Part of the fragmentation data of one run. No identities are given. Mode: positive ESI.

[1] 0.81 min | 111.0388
77.9985,39
79.0202,50
87.0019,43
88.0223,100
90.0053,49
96.0093,38
97.0305,68
98.8743,14
98.9553,18
98.9692,46
99.0112,48
100.0499,28
100.0857,14
101.1366,24
102.0302,7
104.0238,13

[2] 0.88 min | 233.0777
86.0937,69
107.0873,61
123.8740,22
130.0583,67
139.0738,70
155.0738,69
171.1167,52
210.9557,55
215.0874,27
215.1326,59
216.0622,43
217.1096,73
217.1418,53
217.1799,78
218.1376,57
233.0801,100

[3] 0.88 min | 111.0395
87.5088,38
90.5152,38
97.2736,14
98.5122,100
99.5296,40
99.8650,5
100.4739,12
103.5519,40

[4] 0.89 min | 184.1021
83.0499,38
90.9451,39
97.9355,46
97.9689,98
98.9691,50
99.9684,35
101.0606,20
113.9673,54
114.9643,40
115.9640,35
119.0498,41
124.0334,35
124.0777,49
125.0384,30
125.0584,67
130.9644,37
131.9734,76
132.9512,52
137.0999,45
141.9581,93
141.9819,32
144.0001,34
155.0762,26
156.1376,54
159.9715,100
161.9766,45
165.0933,72
166.0551,27
168.8152,7
178.9751,26
184.1016,32

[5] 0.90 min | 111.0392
87.0055,100
88.0247,44
97.0267,42
99.9485,41

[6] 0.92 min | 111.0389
78.0020,55
87.0000,29
88.0243,53
96.0098,45
97.0267,100
99.0166,47
108.0151,15
109.0361,54
111.0401,63

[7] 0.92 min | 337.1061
170.0340,71
181.9689,62
223.1144,100
238.9147,73
247.0675,69
249.1530,76
257.1360,69
310.9395,73

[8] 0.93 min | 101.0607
79.0166,50
88.0249,66
90.5285,100
97.0287,63
99.5287,61

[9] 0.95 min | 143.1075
97.0679,32
97.0992,20
106.9434,28
107.0915,34
111.0401,32
122.8408,10
123.0502,32
124.9695,36
125.0051,45
125.1013,32
127.0762,28
143.1086,100

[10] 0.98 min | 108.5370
87.0056,66
89.9601,64
90.9470,45
96.0093,21
105.0177,100

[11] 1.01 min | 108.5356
75.2784,27
87.0056,36
96.8995,10
97.5130,33
98.5122,100
106.6435,10
106.7790,14

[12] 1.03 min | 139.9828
78.0898,5
82.0241,52
84.9613,29
95.0513,48
97.0629,49
98.9553,48
102.9660,24
113.0602,45
113.0983,47
139.9821,100

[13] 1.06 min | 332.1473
87.0427,47
101.1286,19
105.0482,35
115.0773,20
149.0615,100
150.0631,30
155.0293,30
185.0308,40
203.1073,31
218.8679,38
251.1591,23
260.7766,28
265.1382,37
299.1078,25
308.0927,37
310.8660,25
313.3279,33
317.1431,37

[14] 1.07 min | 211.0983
105.0340,30
133.0888,46
149.0633,100
167.1046,31
171.0647,46
193.1575,38
194.1617,43
195.0270,37
195.1278,39

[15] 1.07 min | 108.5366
87.0037,25
97.5130,36
98.5105,100

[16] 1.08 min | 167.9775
123.0809,57
144.9703,52
148.9782,49
149.0413,31
151.0967,100
167.9769,34

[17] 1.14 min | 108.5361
87.0018,5
96.0106,36
98.5134,100

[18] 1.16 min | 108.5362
87.7824,18
90.9451,40
97.5149,51
98.5120,100

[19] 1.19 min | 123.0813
79.0199,71
82.0223,42
86.9926,51
88.0229,83
91.0343,22
97.0283,100
99.9227,14
106.0592,18

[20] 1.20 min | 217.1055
83.0880,70
97.1051,58
111.0758,34
127.1076,73
129.0537,69
145.0972,43
155.0739,67
157.0905,73
165.0883,51
181.0744,82
181.1225,65
183.1061,100
189.1065,58
193.9651,42
199.0899,82
212.9529,53
217.1085,76

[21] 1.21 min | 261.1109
109.0611,19
114.0284,50
121.1041,45
126.0341,50
142.1241,41
144.1123,30
164.1471,38
178.9726,46
197.1259,52
204.9957,27
227.0873,43
243.1306,41
245.0719,35
261.1105,100

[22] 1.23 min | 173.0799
83.0790,45
95.0824,46
111.0821,45
114.0885,100
124.1310,5
139.0716,36
150.0186,34
154.0927,40
155.0987,52
167.9538,38
173.0832,53

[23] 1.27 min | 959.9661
138.0723,27
222.9601,19
223.0877,16
225.0368,19
309.1403,19
480.8917,13
532.1116,3
579.0859,17
594.0350,15
623.7896,23
633.9744,23
650.7875,20
717.2507,12
760.3492,21
766.9414,21
794.0262,19
814.7290,9
820.0829,12
831.6172,10
845.9705,9
888.6647,12
915.3702,19
946.4360,8
956.5909,16
957.9734,22
958.0178,31
959.9537,100

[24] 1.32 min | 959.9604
183.0970,34
497.8885,40
504.1404,31
575.0793,16
591.8616,19
604.8254,17
666.0240,9
680.5288,31
708.7999,45
715.3885,27
758.4319,40
769.9118,7
790.2328,36
806.6520,11
821.2620,34
826.9745,7
853.6609,47
957.9831,47
959.9651,100

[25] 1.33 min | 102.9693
79.0166,25
84.9649,19
87.9669,14
87.9874,19
88.0229,100
95.0281,17
97.0287,21
100.0320,18

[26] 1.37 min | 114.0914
112.1110,10
114.0917,100

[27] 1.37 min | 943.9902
263.1220,11
267.0188,10
316.9627,10
482.9558,15
719.8777,7
782.8342,11
805.1732,4
827.1515,8
930.7654,8
941.2507,5
943.9913,100

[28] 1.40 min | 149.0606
102.0884,49
105.0382,45
123.0810,19
149.0590,100

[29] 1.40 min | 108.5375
87.0019,100
91.9660,48
92.0042,9
96.0092,45
99.0878,21

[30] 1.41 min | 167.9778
104.0704,68
107.0483,55
116.9659,46
136.0522,48
137.0324,50
141.0927,32
144.0002,38
144.9655,36
151.0111,40
151.0734,39
151.0942,100
162.0019,41
167.9796,35

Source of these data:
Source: Homo sapiens
Instrument: maXis
Material: skin swab
Clinical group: healthy
Extract: ethanol-water (1:1)
Method: C18 reverse phase, ESI positive, maXis
Study: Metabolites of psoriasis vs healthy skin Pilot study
